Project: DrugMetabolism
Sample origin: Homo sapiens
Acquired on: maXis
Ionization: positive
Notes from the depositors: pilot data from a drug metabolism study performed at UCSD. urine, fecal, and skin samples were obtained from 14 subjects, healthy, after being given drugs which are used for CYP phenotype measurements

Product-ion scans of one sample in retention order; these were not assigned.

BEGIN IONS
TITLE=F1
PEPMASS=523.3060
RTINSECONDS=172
523.311 100
156.089 16
521.287 15
291.814 12
355.078 11
488.944 11
521.238 11
440.886 11
509.148 11
401.217 10
520.310 10
510.038 10
400.984 9
482.961 9
373.045 9
439.126 8
130.048 8
194.988 8
END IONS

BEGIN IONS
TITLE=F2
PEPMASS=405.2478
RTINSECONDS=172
405.246 100
231.112 26
281.265 11
186.088 10
276.961 10
199.050 9
231.089 9
357.977 9
223.064 9
242.926 9
301.001 9
232.980 8
370.997 8
130.062 8
306.994 8
367.991 7
403.190 7
162.117 7
END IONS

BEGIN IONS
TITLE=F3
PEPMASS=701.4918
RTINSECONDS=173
644.007 100
701.491 42
392.840 9
675.988 8
614.003 7
386.847 7
570.693 7
135.008 6
349.082 6
385.116 6
577.033 6
520.889 6
256.101 6
359.141 6
495.942 6
643.936 6
378.911 6
388.712 5
END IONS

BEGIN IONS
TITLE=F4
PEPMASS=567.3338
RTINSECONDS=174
567.333 100
501.219 11
544.045 8
226.955 8
509.939 7
565.323 7
125.135 7
504.883 7
99.983 6
509.591 6
359.045 6
496.996 5
476.787 5
372.213 5
390.218 5
565.259 5
527.194 5
388.258 5
END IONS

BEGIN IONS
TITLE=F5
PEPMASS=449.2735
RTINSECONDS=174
449.271 100
274.145 79
189.057 44
275.152 23
447.214 13
177.110 10
190.055 10
369.076 10
203.062 9
396.828 9
447.251 9
276.157 7
103.035 7
403.235 6
371.969 6
406.931 6
131.068 6
392.174 5
END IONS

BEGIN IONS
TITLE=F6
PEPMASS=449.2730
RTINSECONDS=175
449.271 100
274.145 48
189.054 36
447.257 22
276.162 11
185.056 11
190.063 10
322.954 10
150.089 9
160.083 8
125.097 7
207.110 7
287.951 7
156.947 7
233.158 7
132.011 7
237.074 6
275.145 6
END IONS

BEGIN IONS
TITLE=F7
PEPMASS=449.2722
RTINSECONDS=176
449.274 100
275.128 15
274.142 14
347.688 13
140.068 12
271.067 11
183.036 9
218.119 9
189.026 9
147.001 8
381.026 8
421.925 8
361.169 8
153.049 7
153.127 7
276.163 7
237.112 7
232.018 7
END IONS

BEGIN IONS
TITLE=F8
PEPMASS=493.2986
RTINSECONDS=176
493.296 100
272.120 18
320.132 17
317.109 10
451.211 9
340.310 9
271.106 9
406.666 8
187.036 8
87.043 8
164.907 7
267.115 7
333.111 7
134.952 6
278.118 6
455.985 6
260.045 6
399.161 6
END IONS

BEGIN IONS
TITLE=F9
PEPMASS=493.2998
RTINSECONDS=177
493.298 100
491.302 6
471.222 6
341.106 6
321.151 5
300.150 5
85.028 5
175.034 5
188.098 5
337.142 5
385.667 4
399.021 4
467.199 4
251.120 4
231.046 4
320.126 4
152.997 4
462.948 4
END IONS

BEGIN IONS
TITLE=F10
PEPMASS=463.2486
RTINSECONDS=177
463.251 100
187.078 16
271.021 15
238.890 13
233.074 12
338.078 11
354.170 11
135.115 11
355.030 11
420.957 11
246.899 10
444.431 9
438.071 9
325.117 8
442.778 8
375.880 8
345.063 7
265.043 6
END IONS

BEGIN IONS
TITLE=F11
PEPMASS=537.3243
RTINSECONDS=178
537.321 100
376.671 11
164.103 9
208.080 9
408.930 8
449.534 8
227.077 7
358.187 7
86.097 7
348.109 7
334.139 6
418.829 6
535.259 6
447.103 6
363.861 6
377.127 6
470.278 5
510.152 5
END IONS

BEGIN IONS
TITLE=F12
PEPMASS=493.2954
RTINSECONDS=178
493.298 100
491.290 18
393.689 13
188.068 8
113.103 8
273.109 8
398.116 8
466.053 8
321.141 8
288.063 8
330.139 8
396.315 8
155.042 7
316.157 7
278.060 7
411.112 7
491.224 7
383.149 7
END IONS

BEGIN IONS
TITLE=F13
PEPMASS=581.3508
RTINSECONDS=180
581.350 100
518.899 14
449.207 10
481.143 9
484.755 9
384.963 8
309.191 8
367.825 8
508.136 7
407.184 7
253.195 7
331.142 7
510.919 7
229.063 7
299.055 7
389.271 6
464.172 6
418.754 6
END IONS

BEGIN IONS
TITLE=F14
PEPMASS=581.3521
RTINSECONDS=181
581.350 100
237.034 8
348.164 7
504.805 7
520.154 7
476.990 6
187.003 6
579.346 6
521.013 6
509.660 6
199.125 5
457.709 5
569.229 5
135.002 5
380.926 5
452.216 5
169.051 5
247.167 5
END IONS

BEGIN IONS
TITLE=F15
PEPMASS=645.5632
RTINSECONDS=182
644.009 100
430.287 24
412.281 13
537.120 12
557.174 11
221.126 10
588.520 8
636.546 8
338.321 8
534.899 7
175.042 7
367.039 7
465.054 7
581.211 7
600.237 7
413.281 6
431.298 6
580.970 6
END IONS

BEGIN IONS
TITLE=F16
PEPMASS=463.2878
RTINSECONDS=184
463.289 100
288.157 27
423.006 10
336.241 9
246.107 9
429.282 8
366.931 7
390.271 7
419.022 7
288.100 7
148.071 7
221.007 7
295.314 7
406.106 7
278.864 7
384.182 6
203.075 6
305.078 6
END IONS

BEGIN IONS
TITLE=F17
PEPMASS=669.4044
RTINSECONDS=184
669.403 100
622.022 17
531.252 7
411.103 7
288.917 7
378.943 7
419.258 6
399.335 6
325.986 6
497.265 5
429.011 5
638.390 5
173.123 5
265.167 5
355.037 5
667.386 5
624.076 4
231.142 4
END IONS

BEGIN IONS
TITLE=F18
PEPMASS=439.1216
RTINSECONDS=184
439.123 100
263.084 33
421.104 29
378.198 13
178.043 12
212.986 12
145.057 11
241.155 11
264.050 11
342.668 11
422.839 10
253.124 10
135.008 10
136.078 10
96.916 9
309.017 9
362.925 9
413.197 9
END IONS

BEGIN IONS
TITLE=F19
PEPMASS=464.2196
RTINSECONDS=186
464.218 100
297.124 52
288.157 35
289.162 11
319.246 8
412.290 8
393.281 7
209.108 7
133.100 6
227.145 6
181.105 5
300.156 5
187.094 5
317.138 5
408.149 5
191.122 5
430.300 5
273.124 5
END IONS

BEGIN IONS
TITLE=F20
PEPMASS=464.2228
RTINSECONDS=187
412.293 100
288.162 55
430.301 52
271.132 47
289.158 47
244.139 46
158.078 40
305.945 40
419.135 39
166.043 38
210.090 38
240.126 38
287.146 38
424.908 36
447.195 36
178.125 34
352.089 34
224.085 33
END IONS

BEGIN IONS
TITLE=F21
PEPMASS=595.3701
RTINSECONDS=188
595.365 100
344.176 11
593.399 6
309.030 5
335.024 5
452.834 5
479.708 5
494.699 5
543.599 5
453.113 5
536.670 5
343.165 4
581.234 4
90.974 4
592.309 4
449.128 4
225.097 4
467.231 4
END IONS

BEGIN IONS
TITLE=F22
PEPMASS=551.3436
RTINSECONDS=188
551.341 100
549.331 17
452.287 10
477.064 9
394.906 9
482.247 9
345.131 8
493.222 8
507.003 8
447.176 8
107.084 7
423.057 7
488.153 7
353.246 7
490.000 7
374.127 6
467.171 6
344.826 5
END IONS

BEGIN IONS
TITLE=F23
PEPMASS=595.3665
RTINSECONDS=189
595.366 100
593.345 7
592.326 6
438.207 5
535.316 5
106.962 4
520.049 4
515.160 4
489.179 4
340.030 3
461.291 3
482.136 3
531.590 3
592.391 3
233.116 3
463.191 3
257.111 3
337.108 3
END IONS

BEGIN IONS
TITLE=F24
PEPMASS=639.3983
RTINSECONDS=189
639.392 100
370.831 7
356.275 6
412.276 6
158.966 6
550.032 5
553.048 5
287.136 5
547.439 5
448.297 5
265.184 4
331.119 4
596.291 4
79.935 4
351.231 4
464.198 4
552.955 4
559.244 4
END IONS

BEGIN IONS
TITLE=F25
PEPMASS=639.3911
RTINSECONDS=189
639.392 100
637.364 15
412.291 8
466.312 7
431.306 5
493.148 5
480.991 4
501.986 3
526.662 3
625.216 3
448.303 3
556.940 3
430.300 3
466.371 3
562.234 3
308.932 3
432.255 3
536.803 3
END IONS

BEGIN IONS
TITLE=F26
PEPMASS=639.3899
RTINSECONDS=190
639.393 100
412.284 34
430.297 31
448.307 19
637.357 16
467.317 14
355.261 11
337.249 10
466.322 9
431.306 7
485.147 7
461.338 7
624.323 6
254.180 6
432.302 5
283.090 5
141.014 5
161.129 5
END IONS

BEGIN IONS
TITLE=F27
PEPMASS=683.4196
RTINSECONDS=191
683.417 100
681.339 10
522.274 9
505.261 8
144.074 8
216.924 7
605.010 7
299.157 6
504.271 6
553.034 6
539.050 6
653.794 6
640.242 6
258.039 5
343.213 5
430.192 5
510.293 5
201.111 5
END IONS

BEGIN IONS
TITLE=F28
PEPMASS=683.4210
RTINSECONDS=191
683.421 100
299.140 10
519.074 5
648.250 5
345.188 4
370.207 4
272.104 4
578.912 4
460.972 3
86.095 3
605.201 3
681.336 3
340.878 3
429.168 3
541.899 3
421.918 3
639.078 3
656.531 3
END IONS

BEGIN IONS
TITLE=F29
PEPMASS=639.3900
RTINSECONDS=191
639.392 100
448.304 55
430.297 30
449.303 28
413.291 28
466.313 24
355.262 23
431.306 23
637.374 20
412.290 16
337.249 14
351.139 14
177.124 11
387.183 10
76.034 10
277.192 10
450.301 10
514.208 10
END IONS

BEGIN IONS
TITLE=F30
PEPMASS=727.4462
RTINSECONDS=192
727.440 100
386.137 10
214.086 10
622.023 10
644.640 10
599.890 10
318.124 9
370.136 8
611.269 8
725.354 8
724.310 8
199.027 7
433.153 7
479.212 7
695.273 7
593.109 7
643.228 7
439.083 6
END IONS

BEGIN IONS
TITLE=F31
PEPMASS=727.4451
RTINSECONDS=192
727.444 100
650.787 8
572.781 7
649.707 7
668.899 7
599.996 7
691.239 6
101.059 6
186.122 6
445.147 6
723.514 6
119.076 6
323.140 5
368.807 5
639.063 5
546.280 5
439.019 5
641.278 5
END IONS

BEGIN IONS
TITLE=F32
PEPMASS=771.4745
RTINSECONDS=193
771.467 100
120.084 20
84.045 19
767.582 18
687.381 18
605.178 17
238.113 16
636.275 15
723.303 15
755.392 15
142.937 14
542.286 13
580.436 13
609.259 13
228.094 12
768.718 12
137.077 12
400.185 12
END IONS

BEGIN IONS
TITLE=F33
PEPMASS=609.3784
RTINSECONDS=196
609.380 100
523.305 12
199.145 11
607.299 9
585.242 8
434.202 6
176.029 6
178.090 6
400.059 6
417.986 5
603.791 5
607.364 5
375.067 5
508.277 5
287.136 5
547.704 5
590.347 4
606.331 4
END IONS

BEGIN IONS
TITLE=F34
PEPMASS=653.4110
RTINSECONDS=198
653.412 100
157.082 9
497.579 9
490.748 9
624.234 9
291.142 8
479.085 7
474.443 6
651.863 6
282.281 6
527.002 6
549.189 6
566.147 6
650.305 6
86.095 6
419.215 6
602.269 6
407.208 6
END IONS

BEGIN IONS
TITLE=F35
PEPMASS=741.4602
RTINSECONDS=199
741.464 100
424.205 7
429.266 6
278.109 6
681.248 5
696.194 5
531.257 5
424.996 5
694.050 5
145.044 5
229.129 5
243.159 5
690.378 5
76.039 5
702.865 5
434.198 5
86.096 4
600.065 4
END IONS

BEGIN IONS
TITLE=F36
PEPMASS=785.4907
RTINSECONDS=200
785.482 100
766.404 15
481.667 12
652.754 11
334.870 10
469.984 10
541.568 10
365.111 10
197.076 10
378.080 9
446.200 9
445.012 8
270.917 8
783.479 8
583.314 8
768.091 8
235.133 7
557.565 7
END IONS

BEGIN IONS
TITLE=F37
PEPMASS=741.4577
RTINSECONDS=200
741.461 100
739.436 11
614.516 10
180.097 9
428.846 9
164.919 8
531.083 8
148.104 8
552.953 8
646.827 8
701.171 7
371.258 7
381.163 7
644.713 7
665.036 7
175.032 7
309.177 7
551.694 7
END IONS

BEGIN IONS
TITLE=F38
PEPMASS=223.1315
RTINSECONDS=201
223.129 100
79.052 10
168.987 10
105.068 8
157.975 4
END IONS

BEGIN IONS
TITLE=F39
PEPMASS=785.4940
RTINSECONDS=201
560.735 100
736.638 97
285.117 95
688.393 92
507.339 90
225.028 87
625.136 87
647.141 87
301.130 84
330.907 84
486.869 84
432.307 82
782.442 82
567.348 79
222.877 76
397.253 74
696.818 74
192.121 71
END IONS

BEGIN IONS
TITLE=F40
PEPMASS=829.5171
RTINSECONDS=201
829.506 100
343.206 52
187.143 21
188.143 18
159.086 15
328.242 15
272.173 14
215.139 13
593.224 13
345.213 11
328.168 10
393.201 10
544.672 10
84.041 10
706.863 10
459.287 9
498.088 9
780.595 9
END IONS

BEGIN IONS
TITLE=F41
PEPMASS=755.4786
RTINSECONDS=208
755.480 100
506.280 8
628.858 8
156.948 8
293.110 8
299.163 7
753.494 7
445.220 7
460.074 7
367.321 6
578.850 6
619.174 6
659.985 6
477.212 6
713.254 6
753.433 6
315.071 6
352.840 6
END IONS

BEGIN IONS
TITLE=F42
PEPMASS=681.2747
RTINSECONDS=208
299.138 100
649.248 32
429.174 19
300.143 18
316.906 13
466.830 12
414.291 11
668.304 11
270.069 11
302.147 11
591.142 11
679.460 11
524.020 10
501.198 10
576.044 10
525.902 9
176.027 9
309.055 9
END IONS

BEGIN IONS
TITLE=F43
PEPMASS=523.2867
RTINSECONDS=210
521.312 100
347.259 37
345.236 21
348.263 10
254.956 10
494.969 10
259.082 9
141.018 9
509.274 8
307.047 8
329.243 8
489.205 8
389.969 8
520.302 7
280.274 7
493.297 7
294.939 7
434.041 7
END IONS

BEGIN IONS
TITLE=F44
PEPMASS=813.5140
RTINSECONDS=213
813.512 100
803.132 21
120.080 16
723.123 16
809.572 14
488.264 14
709.243 14
609.343 14
577.098 13
612.040 13
672.330 12
724.605 11
452.006 11
583.308 11
166.060 11
216.133 11
733.148 11
228.874 11
END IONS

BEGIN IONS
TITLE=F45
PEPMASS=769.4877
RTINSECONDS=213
769.491 100
727.630 10
741.239 9
742.341 9
744.008 8
173.140 7
729.624 7
624.879 6
632.130 6
103.072 6
182.138 6
539.812 6
238.150 6
515.620 5
597.273 5
723.252 5
223.114 5
412.212 5
END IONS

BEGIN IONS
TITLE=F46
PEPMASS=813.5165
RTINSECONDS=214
813.519 100
786.029 8
159.091 8
807.448 6
811.513 5
758.427 5
664.350 5
130.061 5
795.776 4
259.093 4
467.716 4
742.886 4
395.112 4
598.820 4
129.095 4
737.392 4
805.289 4
212.104 4
END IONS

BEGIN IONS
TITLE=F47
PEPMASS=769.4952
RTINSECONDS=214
769.494 100
762.085 13
715.175 13
159.091 10
528.355 8
761.992 8
165.118 7
627.380 7
431.197 6
765.976 6
355.134 6
286.779 6
439.271 6
602.295 6
646.141 6
171.894 6
511.211 6
215.120 5
END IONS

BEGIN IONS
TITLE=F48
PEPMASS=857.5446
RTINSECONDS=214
857.544 100
845.492 24
855.863 23
852.280 19
854.325 18
851.819 16
855.425 16
855.486 16
812.508 14
237.137 13
834.410 13
340.245 12
587.086 12
132.082 11
370.726 11
645.343 11
84.045 11
235.108 11
END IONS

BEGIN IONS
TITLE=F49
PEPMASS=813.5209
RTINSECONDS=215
813.516 100
795.312 12
788.511 10
794.275 9
779.846 9
802.122 8
748.272 8
120.080 8
805.402 8
261.129 7
650.812 7
181.064 7
747.473 7
747.418 7
811.504 7
547.970 7
579.631 7
791.328 7
END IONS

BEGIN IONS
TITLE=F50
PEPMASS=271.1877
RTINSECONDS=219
271.188 100
201.051 6
187.158 6
252.102 5
195.135 4
252.206 4
253.185 4
END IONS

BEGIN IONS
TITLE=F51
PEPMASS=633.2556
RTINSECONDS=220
633.258 100
299.137 47
300.148 16
255.113 9
427.150 9
615.234 8
369.151 8
285.120 7
429.164 7
316.143 6
554.166 6
239.119 5
440.288 5
215.082 5
368.867 5
480.217 5
266.065 5
335.053 5
END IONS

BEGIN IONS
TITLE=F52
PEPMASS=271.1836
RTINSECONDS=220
256.261 100
234.890 54
225.182 47
254.183 47
143.051 43
201.048 39
223.119 34
END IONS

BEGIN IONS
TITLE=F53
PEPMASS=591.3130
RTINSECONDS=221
591.321 100
415.279 42
589.291 19
89.062 12
307.085 11
157.012 11
296.255 10
318.104 10
290.355 10
473.396 9
584.336 8
303.131 8
563.818 8
587.852 8
588.290 8
320.254 7
454.523 7
279.100 7
END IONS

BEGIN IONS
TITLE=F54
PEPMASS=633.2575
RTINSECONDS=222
633.259 100
299.135 42
327.132 18
271.143 17
326.125 16
300.140 14
432.162 13
212.110 12
189.108 12
192.054 12
427.152 12
602.783 12
255.127 11
442.301 11
133.085 11
263.115 11
438.268 11
571.240 11
END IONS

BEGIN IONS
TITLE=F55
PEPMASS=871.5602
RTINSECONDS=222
871.566 100
120.080 15
869.557 13
860.061 13
583.255 11
752.385 11
241.124 11
651.310 10
856.628 10
827.729 10
700.522 10
459.236 9
652.818 8
494.211 8
105.063 8
776.057 8
843.760 8
677.363 8
END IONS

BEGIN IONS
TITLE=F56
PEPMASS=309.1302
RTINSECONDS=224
309.130 100
307.188 31
265.111 7
275.206 7
237.056 4
245.026 4
177.085 3
237.100 3
END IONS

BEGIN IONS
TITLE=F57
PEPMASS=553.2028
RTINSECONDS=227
553.202 100
377.170 48
487.191 29
378.173 28
377.290 16
251.162 13
529.016 12
103.073 12
135.001 11
252.128 11
298.057 11
383.180 11
390.258 11
104.083 10
332.161 10
449.254 10
469.210 10
466.162 10
END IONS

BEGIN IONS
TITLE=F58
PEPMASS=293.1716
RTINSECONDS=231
293.173 100
291.193 17
269.101 15
207.134 12
137.130 11
149.097 8
160.055 7
230.882 6
113.057 5
165.069 4
END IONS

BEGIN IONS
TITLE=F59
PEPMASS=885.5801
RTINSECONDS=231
885.576 100
862.844 16
883.108 11
299.135 10
585.252 10
868.217 9
584.280 8
597.164 8
669.339 8
789.419 8
782.884 8
755.179 8
821.152 8
771.369 7
568.162 7
372.214 6
751.383 6
286.128 6
END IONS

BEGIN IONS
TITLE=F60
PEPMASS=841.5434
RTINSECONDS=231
841.555 100
215.136 18
220.144 12
301.115 11
129.108 10
313.098 10
580.266 10
424.253 10
696.852 10
730.864 10
140.970 9
643.156 9
718.147 9
793.909 9
780.873 8
604.218 8
748.225 8
232.090 8
END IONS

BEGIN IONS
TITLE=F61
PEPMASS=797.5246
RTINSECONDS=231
797.525 100
767.552 22
183.143 14
681.113 13
461.669 13
249.124 12
677.198 11
641.237 11
688.870 10
648.842 10
671.101 10
748.938 10
294.206 10
315.187 10
749.948 10
757.369 10
768.418 10
293.159 9
END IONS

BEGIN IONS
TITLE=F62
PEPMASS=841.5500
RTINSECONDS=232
841.547 100
829.688 23
721.113 13
782.429 13
751.166 12
398.970 11
561.918 11
732.005 11
272.128 10
674.265 9
452.228 9
523.265 9
645.051 9
360.940 8
624.823 8
810.345 8
464.223 8
317.770 8
END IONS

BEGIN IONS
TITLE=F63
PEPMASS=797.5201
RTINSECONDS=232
293.088 100
458.852 93
204.044 88
483.149 88
482.175 85
130.065 83
621.004 80
627.248 80
323.115 78
640.997 78
755.340 78
479.077 76
770.858 76
707.135 71
611.997 68
736.286 66
606.764 63
752.100 63
END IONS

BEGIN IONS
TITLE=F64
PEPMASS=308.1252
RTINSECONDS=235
308.128 100
82.943 10
273.200 7
162.135 7
255.087 5
300.891 5
171.120 4
201.164 3
END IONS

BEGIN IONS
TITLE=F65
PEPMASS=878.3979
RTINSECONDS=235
308.126 100
593.259 20
309.131 18
594.270 15
310.132 8
326.134 6
595.247 5
END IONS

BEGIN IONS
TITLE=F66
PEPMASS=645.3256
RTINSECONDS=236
645.332 100
469.294 45
470.296 26
615.385 16
133.087 11
623.396 8
451.286 8
623.865 7
184.926 7
563.313 7
558.992 7
625.219 7
608.105 7
511.309 6
643.319 6
465.327 6
623.350 6
105.078 6
END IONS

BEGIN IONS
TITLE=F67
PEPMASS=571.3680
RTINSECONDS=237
89.058 100
470.269 49
377.293 44
495.214 43
287.981 43
365.231 40
437.265 39
474.777 38
134.087 37
256.177 37
548.309 37
525.201 35
158.090 34
181.019 34
530.303 34
342.163 31
550.381 31
417.292 29
END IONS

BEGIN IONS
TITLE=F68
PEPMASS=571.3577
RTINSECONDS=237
571.357 100
251.183 10
289.171 7
395.313 7
468.838 6
103.074 6
151.081 6
359.296 6
397.275 6
504.327 6
89.058 6
397.145 6
325.197 5
561.667 5
337.237 5
240.914 5
287.206 5
142.942 5
END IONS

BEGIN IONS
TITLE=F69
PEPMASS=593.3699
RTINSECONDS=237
593.371 100
308.129 16
415.159 12
494.216 9
252.185 8
278.163 8
133.087 8
205.143 8
411.149 8
279.213 8
428.990 8
89.060 8
141.087 8
180.107 8
590.167 8
299.134 7
326.139 7
447.048 7
END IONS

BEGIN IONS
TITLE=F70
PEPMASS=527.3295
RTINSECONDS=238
527.327 100
349.271 24
486.058 14
454.139 13
332.979 12
138.095 12
253.139 12
203.162 11
524.292 10
506.272 10
147.099 9
169.124 9
408.052 9
334.973 9
367.139 9
440.203 9
267.184 9
445.104 9
END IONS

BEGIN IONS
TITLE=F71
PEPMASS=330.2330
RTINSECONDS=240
148.059 100
130.050 44
313.215 26
193.195 24
183.176 11
315.246 11
318.163 11
95.083 10
278.922 10
145.148 9
314.228 9
120.094 8
210.153 8
253.223 8
290.951 8
251.181 8
279.081 8
194.193 7
END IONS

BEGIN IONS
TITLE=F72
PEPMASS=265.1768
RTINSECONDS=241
265.176 100
169.026 13
187.158 8
END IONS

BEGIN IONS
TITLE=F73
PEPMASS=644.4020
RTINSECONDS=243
644.403 100
641.910 19
103.074 12
465.361 9
147.096 7
343.187 7
642.066 7
90.060 7
353.173 7
437.188 7
315.145 7
471.225 7
173.133 6
285.220 6
479.275 6
527.070 6
414.815 6
607.321 6
END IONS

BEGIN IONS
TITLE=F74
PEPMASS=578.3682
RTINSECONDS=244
578.364 100
576.367 12
249.176 10
139.082 9
103.074 9
147.099 9
114.139 9
227.161 9
464.990 8
123.110 8
535.107 8
138.101 7
353.203 7
173.100 7
163.095 7
297.264 7
575.104 7
324.288 7
END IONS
